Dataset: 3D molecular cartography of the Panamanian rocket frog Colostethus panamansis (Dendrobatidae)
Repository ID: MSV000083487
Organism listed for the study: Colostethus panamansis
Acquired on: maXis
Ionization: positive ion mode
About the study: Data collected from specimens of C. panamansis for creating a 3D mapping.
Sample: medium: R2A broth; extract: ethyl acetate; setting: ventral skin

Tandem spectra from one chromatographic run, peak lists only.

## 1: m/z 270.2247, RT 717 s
s [above 20% of base peak]: [225.1587, 140.1079, 168.0994]
m [5-20%]: [167.1157, 98.0618, 227.1444, 226.1559, 169.0889, 126.0943, 207.1524, 197.1174, 193.1360, 208.1606, 149.0993, 97.0656, 205.0618, 122.0937, 226.1266, 151.0955]
w [below 5%]: [151.0731, 230.1433, 158.1008, 183.0549, 105.0689, 224.1314]

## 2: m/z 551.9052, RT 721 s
s [above 20% of base peak]: [355.0709, 223.0635, 299.0620, 285.0082, 371.1029]
m [5-20%]: [225.0429, 356.0717, 373.0769, 372.1056, 224.0647, 359.0281, 297.0823, 389.2483]
w [below 5%]: [233.1741, 268.9764, 281.0446, 300.0643, 303.0226, 117.0925, 175.1305, 447.2974]

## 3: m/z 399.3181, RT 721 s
s [above 20% of base peak]: [336.2268, 343.2185, 109.0995, 139.0750, 337.2325, 338.0987, 187.0845, 292.1710, 209.0805, 331.2160, 397.3079, 382.2513, 150.1052, 249.2569, 251.1253, 363.3171, 191.1792, 121.1015, 207.1082, 338.2466, 325.1240]
m [5-20%]: [136.1006, 169.1039, 337.1302, 139.1154, 397.2102, 151.1163, 98.9868]

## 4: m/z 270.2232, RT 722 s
s [above 20% of base peak]: [225.1586, 168.1027]
m [5-20%]: [226.1631, 167.1183, 126.0927, 207.1487, 225.1254, 98.0619, 122.1017, 140.1094, 208.1591]
w [below 5%]: [167.0763, 143.0830, 139.0730, 105.0238, 122.0512, 179.1433, 251.1510, 96.0910, 169.0840, 205.1320, 179.1177, 227.1586, 138.0864, 230.1372, 231.1243]

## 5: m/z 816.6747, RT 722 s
s [above 20% of base peak]: [636.5951, 654.6063, 637.5959, 280.2618, 618.5748, 262.2548]
m [5-20%]: [298.2739, 356.3508, 638.5924, 263.2352, 619.5751, 245.2314, 655.6411, 634.5974, 316.2824, 655.6060, 398.3558, 192.1766, 282.2738, 600.5812, 281.2706, 355.2621, 309.2740]
w [below 5%]: [579.4448, 139.1120, 357.3620, 133.0820, 503.2596]

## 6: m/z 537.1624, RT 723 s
s [above 20% of base peak]: [282.2806, 299.0612, 355.0742, 285.0128, 283.2851, 223.0636, 300.0622, 225.0521, 461.2773, 226.0410, 337.1053]
m [5-20%]: [281.0533, 535.3334, 299.3282, 266.9954, 153.1317, 356.0920, 356.0689, 281.2950, 357.0699, 304.0133, 291.1467, 359.0267, 299.2975, 269.9775, 535.2965, 417.2899, 287.0107]

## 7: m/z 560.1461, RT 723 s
s [above 20% of base peak]: [358.0731, 225.0450, 302.0618, 301.0587, 357.0642, 359.0711, 224.0667, 228.0396, 226.0449, 299.0615, 288.0070, 287.0057, 223.0639, 300.0603, 286.0070, 227.0413, 285.0112, 517.2639, 356.0756, 303.0562, 226.1123, 557.4506, 209.0357, 499.2977, 177.1127, 337.0996, 557.3297, 118.9779]

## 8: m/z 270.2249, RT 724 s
s [above 20% of base peak]: [225.1590, 140.1061, 126.0909, 226.1476, 167.1157, 98.0623]
m [5-20%]: [207.1461, 150.0893, 168.1036, 169.1080, 95.0581, 191.1152, 209.1484, 100.0739, 153.0644, 112.0758, 201.1246, 140.0833, 208.1568]
w [below 5%]: [99.0591, 108.0791, 157.0753, 135.1212, 97.0996, 141.1060, 196.1330, 230.1377, 141.0661]

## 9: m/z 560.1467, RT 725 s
s [above 20% of base peak]: [557.4199, 123.0384, 514.4019, 301.0751, 362.0616, 303.2769, 253.1413, 99.0813, 445.2481, 363.3239, 352.2628, 225.0397, 115.0527, 316.2056, 133.1004, 262.1512, 146.9937, 302.0768, 305.1733, 219.1387, 185.1311, 205.1182, 109.0665, 266.1153, 285.0219, 143.0869, 303.7819, 137.1304]

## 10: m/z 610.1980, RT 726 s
s [above 20% of base peak]: [355.0727, 239.0965, 299.0620, 356.0714, 167.0543, 285.0076, 418.9879]
m [5-20%]: [373.0850, 357.0684, 415.0410, 303.0208, 281.0518, 240.0948, 549.3703, 286.0052, 489.3532, 607.3569, 419.9924, 300.0634, 151.1588, 267.0050, 416.0333, 359.0244, 268.9780, 401.0046, 344.9713, 337.0995, 241.0877]

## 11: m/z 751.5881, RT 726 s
s [above 20% of base peak]: [173.1532, 115.1112, 231.1955, 117.0909, 233.1726, 749.4365, 749.5304]
m [5-20%]: [174.1606, 749.4762, 185.1322, 175.1326, 429.2878, 749.2441, 751.5923, 177.1120, 214.1499, 289.2379, 748.4458, 424.3293, 272.2036, 427.3061, 160.1419, 337.0912, 430.2943, 203.1266, 749.3480, 748.3443, 345.1711]

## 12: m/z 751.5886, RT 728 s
s [above 20% of base peak]: [173.1525, 231.1958, 115.1133]
m [5-20%]: [749.4789, 175.1338, 233.1769, 289.2411, 749.2640, 117.0903, 214.1516, 429.2776, 232.1953, 174.1541, 407.2928, 749.5512, 185.1326, 480.3954, 347.2761, 291.2193, 691.5026, 621.4254]
w [below 5%]: [503.3490, 157.1218, 109.0977, 445.3029, 387.2671, 389.2792, 633.4937]

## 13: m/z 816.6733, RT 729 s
s [above 20% of base peak]: [636.5939, 280.2650, 637.6024, 654.6001, 655.6024, 262.2520, 618.5801]
m [5-20%]: [298.2815, 250.2609, 281.2708, 638.6044, 356.3454, 656.5927, 268.2631, 246.2425, 299.2841, 95.0888, 316.2887, 652.5887, 253.1391, 814.5330, 600.5794, 132.1627, 354.2444, 712.5608, 813.5227, 221.0806, 814.4097]

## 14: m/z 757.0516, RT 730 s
s [above 20% of base peak]: [173.1544, 115.1110, 231.1945, 117.0917, 754.5440, 243.1761, 214.1559]
m [5-20%]: [289.2370, 429.2962, 371.2356, 487.3278, 123.0408, 754.0598, 233.1759, 255.1543, 486.3440, 189.1497, 151.0327, 755.0521, 347.2706, 381.1307, 223.0530, 174.1556, 229.0481, 713.4996, 99.0834, 175.1300, 337.1053]

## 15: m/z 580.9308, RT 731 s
s [above 20% of base peak]: [117.0910, 175.1336, 371.2379, 578.6630, 579.3281, 282.2825, 123.0806, 197.0805, 299.3042, 447.2890, 283.2629, 115.0754, 511.1509, 578.4003]
m [5-20%]: [233.1715, 337.1090, 523.3616, 349.2638, 193.0846, 227.1930, 577.4470, 291.2155, 173.0762, 209.0765, 253.1216, 577.3851, 578.4443, 545.3556]

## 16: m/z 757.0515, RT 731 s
s [above 20% of base peak]: [173.1529, 115.1109, 232.2012, 231.1961, 185.1314, 117.0895]
m [5-20%]: [214.1541, 754.0659, 445.3176, 347.2857, 754.5515, 369.2624, 289.2404, 755.0511, 233.1758, 429.3037, 174.1532, 237.1060, 485.3423, 313.2069, 429.2774, 255.1669, 175.1592, 348.2876, 272.2014, 175.1367, 373.2394, 309.2281]

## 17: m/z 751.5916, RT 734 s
s [above 20% of base peak]: [173.1532, 231.1963, 115.1123, 175.1331, 233.1737]
m [5-20%]: [117.0908, 214.1538, 174.1534, 185.1330, 289.2373, 347.2759, 749.4792, 232.1989, 371.2444, 290.2409, 243.1771, 291.2196, 159.1376, 691.4742, 429.2827, 191.1679, 116.1164]
w [below 5%]: [482.3638, 487.3242, 543.3885, 749.2640, 387.2729, 101.0952]

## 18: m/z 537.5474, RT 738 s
s [above 20% of base peak]: [282.2787, 283.2811]
m [5-20%]: [299.3054, 281.2947]

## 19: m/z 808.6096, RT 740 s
s [above 20% of base peak]: [806.5738, 749.4856, 117.0912, 323.1445, 95.0856, 271.1296, 164.9932, 255.1380, 522.8828, 139.0376, 194.0170, 287.2386, 159.1183, 489.3091, 806.3805, 409.4016, 121.1022, 245.1013, 690.4550, 98.9177, 203.1383, 804.6008, 379.1649, 715.1745, 747.4702, 565.3301, 443.3194, 752.3384]

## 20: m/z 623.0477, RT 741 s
s [above 20% of base peak]: [540.0083, 477.9910, 558.0155, 455.9899, 475.9951]
m [5-20%]: [393.9714, 621.4540, 413.9797, 415.9732, 457.9778, 331.9557, 541.0099, 287.9455, 353.9562, 478.9936, 351.9599, 602.0217, 373.9669, 289.9424, 395.9620, 245.9364, 309.9518]
w [below 5%]: [542.0203, 311.9427, 291.9485, 349.9661, 248.9207, 248.9829]

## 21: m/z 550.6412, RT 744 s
s [above 20% of base peak]: [548.3567, 298.3459, 193.0147, 305.1369, 548.8500, 299.3486, 323.1472, 491.3681, 492.3660, 110.1091, 547.4337, 547.3600, 355.0610, 300.3499, 296.3234, 296.3490, 163.1144]
m [5-20%]: [299.0623, 475.3969, 347.2002, 472.3681, 202.0708, 281.3015, 337.1056, 309.1689, 103.1205, 465.8284, 279.7114]

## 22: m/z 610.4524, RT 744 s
s [above 20% of base peak]: [355.0688, 175.1320, 133.0852, 233.1759, 221.1358, 413.2913, 117.0876, 608.3171, 177.1153, 139.1019, 608.7530, 203.1381, 607.4078, 563.3733, 166.0784, 407.3159, 447.2975, 284.2022, 179.0686, 181.0864, 373.0770, 377.2166, 371.2353, 593.3501, 415.0379, 215.1261, 273.2000, 210.1157]

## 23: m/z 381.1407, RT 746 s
s [above 20% of base peak]: [291.1689, 336.2278, 225.1571, 234.1140, 180.1027, 263.1417, 235.1528]
m [5-20%]: [126.0915, 112.0729, 264.1635, 379.3184, 235.1148, 178.0836, 168.1076, 181.0832, 267.1062, 343.2212, 226.1045, 291.1013, 337.1935, 237.0952, 314.2928, 337.2316, 334.0675, 209.0809, 321.1626, 103.1189, 207.1160]

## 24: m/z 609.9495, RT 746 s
s [above 20% of base peak]: [175.1316, 355.0722, 233.1741, 117.0905, 337.1072, 176.1380, 291.2213, 331.2169, 144.0779, 115.0755, 333.1877, 389.2562, 573.3661, 487.3123, 299.0616, 608.3793, 505.3385, 607.2950]
m [5-20%]: [133.0849, 285.0027, 359.0257, 227.0313, 588.8859, 132.0815, 565.3087, 506.3318, 432.3570, 517.2850]

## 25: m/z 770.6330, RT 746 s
s [above 20% of base peak]: [262.2514, 572.5352]
m [5-20%]: [263.2559, 280.2639, 250.2513, 328.3152, 590.5503, 591.5541, 260.2346, 752.5965, 574.5649, 243.2055, 573.5449, 768.4877, 768.9734]
w [below 5%]: [768.5197, 561.5475, 766.5262, 395.3909, 588.5312, 245.2264, 767.5438, 560.5287, 233.2302, 133.1016, 337.1094, 221.1367]

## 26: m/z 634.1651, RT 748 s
s [above 20% of base peak]: [357.0663, 356.0706, 358.0679, 223.0597, 301.0557, 359.0671, 227.0406, 300.0600, 225.0522, 287.0090, 355.0685, 361.0266, 299.0581, 302.0569, 224.0613, 226.0599, 285.0099, 167.0533, 362.0240, 303.0577, 305.0159, 432.0891]
m [5-20%]: [286.0043, 288.0110, 360.0262, 283.0426, 343.0086, 433.0825]

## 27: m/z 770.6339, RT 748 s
s [above 20% of base peak]: [262.2533, 572.5380, 590.5506, 263.2574]
m [5-20%]: [573.5380, 574.5588, 280.2642, 752.6025, 766.5401, 260.2374, 250.2559, 591.5569, 753.6068, 767.5455, 243.2150, 328.3235, 768.9776, 193.1994]
w [below 5%]: [193.0871, 310.3183, 111.1154, 117.0950, 121.1007, 233.2264, 175.1349, 560.5479, 245.2341, 768.3524]

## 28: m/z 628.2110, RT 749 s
s [above 20% of base peak]: [355.0706, 299.0614, 223.0630, 359.0294, 225.0417, 285.0096, 356.0684]
m [5-20%]: [300.0631, 303.0222, 371.0952, 357.0674, 167.0566, 281.0518, 373.0814, 286.0070, 268.9796, 224.0630, 360.0276, 301.0587, 226.0416, 266.9988, 429.0815, 287.0045, 361.0271, 341.0141, 297.0775]
w [below 5%]: [227.0217, 227.0390]

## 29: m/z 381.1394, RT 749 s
s [above 20% of base peak]: [336.2315, 291.1654, 234.1146, 168.1036, 225.1523]
m [5-20%]: [379.2769, 279.1720, 180.0987, 112.0719, 292.1622, 337.2340, 124.0890, 193.0802, 126.0888, 195.0959, 228.1978, 238.1126, 96.0788, 122.0671, 178.1251, 193.1389, 165.0776, 166.0848, 235.1214, 169.0822, 261.1598, 306.2146, 191.1759]

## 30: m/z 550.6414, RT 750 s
s [above 20% of base peak]: [298.3430, 548.3625, 323.1520, 185.0823, 355.0653, 379.2106, 201.1255, 431.3434, 183.0703, 276.1636]
m [5-20%]: [547.3903, 191.0699, 149.1285, 331.1500, 437.2138, 139.0808, 286.0048, 97.0964, 249.1101, 277.1719, 333.2271, 491.3676, 201.0713, 292.1691, 227.0955, 477.2188, 229.0476, 548.4161]

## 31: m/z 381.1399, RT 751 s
s [above 20% of base peak]: [336.2282, 291.1664, 234.1113, 126.0895, 263.1426, 337.2310]
m [5-20%]: [180.1022, 166.0875, 279.1700, 193.0799, 206.1222, 226.1625, 322.2082, 110.0651, 245.0443, 109.1038, 112.0729, 133.0847, 162.0904, 111.0579, 280.1700, 235.1212, 195.0948, 219.1465, 265.1292, 295.1960, 338.2114, 95.0856]

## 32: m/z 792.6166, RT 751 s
s [above 20% of base peak]: [789.5615, 790.5102, 298.2710, 482.3178, 646.4236, 237.0726, 665.2957, 129.0565, 299.0717, 551.3713, 329.3147, 375.2478, 483.1673, 232.2049, 293.1696, 341.2588, 121.0959, 241.1409, 531.3564, 391.2738, 545.3792, 504.3517, 737.0134, 115.0765, 197.0715, 131.0085, 314.1729, 338.2539]

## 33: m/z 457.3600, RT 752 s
s [above 20% of base peak]: [237.1103, 259.2440, 401.2292, 314.0326, 197.0824, 345.1584, 151.1407, 312.1765, 437.2201, 213.1221, 416.2291, 325.1789, 318.2740, 235.1367, 455.3324, 397.2444, 269.1416, 221.0689, 342.1303, 400.1453, 417.4677, 257.1085, 287.1985, 324.1890, 343.2232, 377.3133, 163.1475, 219.1271]

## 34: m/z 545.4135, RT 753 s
s [above 20% of base peak]: [119.0835, 183.0637, 543.3856, 251.1176, 371.1628, 105.0280, 258.1379, 543.4174, 426.3386, 173.1172, 502.2520, 511.4433, 255.0680, 305.1456, 357.0577, 447.3313, 193.0060, 427.2285, 137.0624, 207.2069, 483.2515, 365.1333, 395.2015, 543.2738, 485.3853, 487.3415, 490.3951, 418.9937]

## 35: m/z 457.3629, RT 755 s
s [above 20% of base peak]: [216.1818, 136.1183, 361.1522, 167.1417, 340.1767, 205.1066, 110.1004, 181.0474, 137.0949, 149.1314, 279.1180, 190.1676, 197.0735, 437.2050, 259.2399, 95.0827, 151.0747, 217.0861, 337.1047, 107.0861, 329.1635, 401.2552, 414.2659, 145.1051, 267.0453, 247.1501, 255.2058, 349.0699]

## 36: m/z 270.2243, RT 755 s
s [above 20% of base peak]: [225.1595, 168.1002, 207.1496, 226.1393, 270.2208]
m [5-20%]: [140.1100, 167.1186, 224.1296, 169.1049, 226.1644, 124.1117, 179.1055, 126.0965, 225.1247]
w [below 5%]: [210.1139, 105.0665, 98.0628, 99.0583, 150.0901, 141.1078, 139.0622, 239.0878, 225.1992, 255.1132, 122.0978, 237.1031, 154.0827, 223.7593]

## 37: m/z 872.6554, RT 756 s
s [above 20% of base peak]: [309.2756]
m [5-20%]: [310.2813, 133.0858]
w [below 5%]: [177.1120, 855.6144]

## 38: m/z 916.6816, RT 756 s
s [above 20% of base peak]: [309.2803]
m [5-20%]: [310.2835, 133.0824, 177.1137]
w [below 5%]: [221.1373, 353.3020, 899.6212, 441.3636]

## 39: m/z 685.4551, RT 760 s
s [above 20% of base peak]: [181.0874, 552.3327, 553.3265, 559.5156, 497.2789, 608.3878, 356.0784, 609.3981, 683.3061, 217.0792, 682.2806, 517.2569, 233.0755, 411.3528, 423.2852, 213.1118, 266.0991, 560.5159, 121.0990, 429.3026, 667.1313, 379.3438, 441.3238, 554.3477, 111.0770, 369.1828, 440.2071, 113.0995]

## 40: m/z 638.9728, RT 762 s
s [above 20% of base peak]: [117.0911, 175.1353, 233.1734, 389.2528, 139.0746, 564.3780, 637.4147, 473.2868, 291.2176, 331.2143, 447.2866, 323.1442, 365.1447, 337.0937, 545.3663, 176.1433, 601.3828, 429.2746, 293.1762, 109.1083, 161.0596, 341.0278, 133.0842, 472.8388, 488.3291, 97.0644, 211.0934, 465.3365]

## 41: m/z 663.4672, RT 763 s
s [above 20% of base peak]: [495.2605, 551.3296, 439.1991, 115.1108, 607.3954, 608.3973, 383.1405]
m [5-20%]: [496.2682, 661.4968, 337.1028, 603.4176, 551.2689, 660.4658, 157.1081, 661.4518, 136.0626, 545.3649, 365.1235, 185.1653, 550.3286, 179.1757, 235.1294, 185.1309, 403.1913, 223.1315, 661.3758, 173.1588, 574.3882]

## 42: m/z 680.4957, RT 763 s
s [above 20% of base peak]: [607.3921, 495.2654, 551.3260, 365.1330, 663.4501, 337.1039, 608.3915, 496.2656]
m [5-20%]: [552.3327, 439.2029, 366.1432, 664.4587, 338.1075, 609.3909, 677.4219, 553.3237, 678.4451, 267.1519, 477.3214, 317.2093]
w [below 5%]: [383.1506, 109.1028, 384.1499, 665.4623, 617.4036, 677.5002, 497.2764, 615.5671]

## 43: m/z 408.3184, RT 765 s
s [above 20% of base peak]: [250.1772, 266.1744]
m [5-20%]: [192.1366, 101.0634, 178.1179, 251.1796, 248.1622, 279.1617, 267.1828, 164.1026, 179.1399, 223.0686, 337.1542, 237.1734, 150.0880, 205.0835, 326.3711, 249.1638, 171.0084, 296.1972, 364.2946, 135.0848, 195.1446, 199.1137, 259.2067, 364.2524, 205.1209, 179.0804]

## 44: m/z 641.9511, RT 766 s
s [above 20% of base peak]: [389.2526, 563.3825, 233.1741, 117.0893, 205.0994, 337.1022, 546.3702, 640.4073, 313.1974, 234.1743, 163.0734, 447.2842, 115.1111, 197.1190, 639.5580, 487.3168, 371.2484, 639.3687, 607.4756, 505.3361, 640.2552, 226.9557, 175.1324, 448.3098, 506.3357, 134.0759, 302.2178, 383.1740]

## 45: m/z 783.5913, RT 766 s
s [above 20% of base peak]: [173.1535, 231.1978, 233.1727, 175.1350, 307.2459, 117.0912, 115.1123, 214.1561, 124.0838]
m [5-20%]: [203.1625, 781.5815, 780.5543, 781.1760, 232.1957, 185.1363, 337.1116, 781.4869, 781.4117, 780.5080, 118.0911, 157.1208, 215.1390, 265.2168, 347.2831, 365.1427, 309.1795, 272.6996, 780.3068]

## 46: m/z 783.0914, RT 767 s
s [above 20% of base peak]: [173.1537, 115.1107, 175.1329, 233.1746, 231.1951, 185.1314]
m [5-20%]: [117.0923, 214.1577, 780.5444, 272.2006, 779.5172, 781.5377, 243.1798, 289.2331, 159.1389, 330.7442, 554.0123, 124.0935, 174.1376, 309.2906, 310.2359, 371.2317, 781.5891, 101.0993, 781.1729, 429.0903, 191.1120, 116.1012]

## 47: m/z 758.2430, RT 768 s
s [above 20% of base peak]: [299.0605, 359.0306, 239.0955, 355.0692, 300.0621, 415.0381, 225.0436, 167.0552, 429.0872, 281.0519]
m [5-20%]: [503.1108, 356.0681, 416.0389, 341.0201, 504.1063, 361.0304, 360.0349, 301.0539, 221.0873, 756.5515, 417.0322, 133.0865, 240.0931, 285.0006, 337.1039, 227.0387, 430.0986, 226.0428]

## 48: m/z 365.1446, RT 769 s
s [above 20% of base peak]: [243.0973, 101.0613, 363.1786, 284.2983, 307.1206, 144.0590, 322.2231, 217.0845, 237.1040, 209.0849, 304.1893, 105.0687, 179.1061, 305.1681, 193.0725, 346.2902, 233.1135, 247.0933, 151.0738, 195.1004, 305.1295, 347.1501]

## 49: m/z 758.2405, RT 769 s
s [above 20% of base peak]: [299.0608, 359.0287, 239.0943, 415.0388, 167.0559, 225.0410, 355.0656, 300.0628, 301.0578, 429.0880, 221.0845, 341.0157, 149.0457]
m [5-20%]: [360.0330, 361.0271, 281.0513, 503.1161, 430.0871, 223.0657, 356.0687, 417.0300, 295.1038, 168.0573, 416.0361, 344.9757, 266.9958, 357.0659, 240.0947]

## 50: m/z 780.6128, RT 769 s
s [above 20% of base peak]: [173.1531, 231.1951, 233.1739, 175.1325, 117.0909, 115.1112, 115.0750]
m [5-20%]: [203.1650, 214.1548, 371.1027, 356.0676, 243.1756, 307.2560, 355.0685, 101.0966, 347.2743, 777.4886, 777.5648, 159.1407, 157.1225, 429.2897, 289.2359, 261.2041, 463.3575, 371.2402, 117.0590, 175.1586, 485.3328]

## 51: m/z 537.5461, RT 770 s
s [above 20% of base peak]: [282.2791, 299.3052]
m [5-20%]: [281.2927, 283.2843]
w [below 5%]: [283.2585, 337.1027, 300.3035, 204.0534]
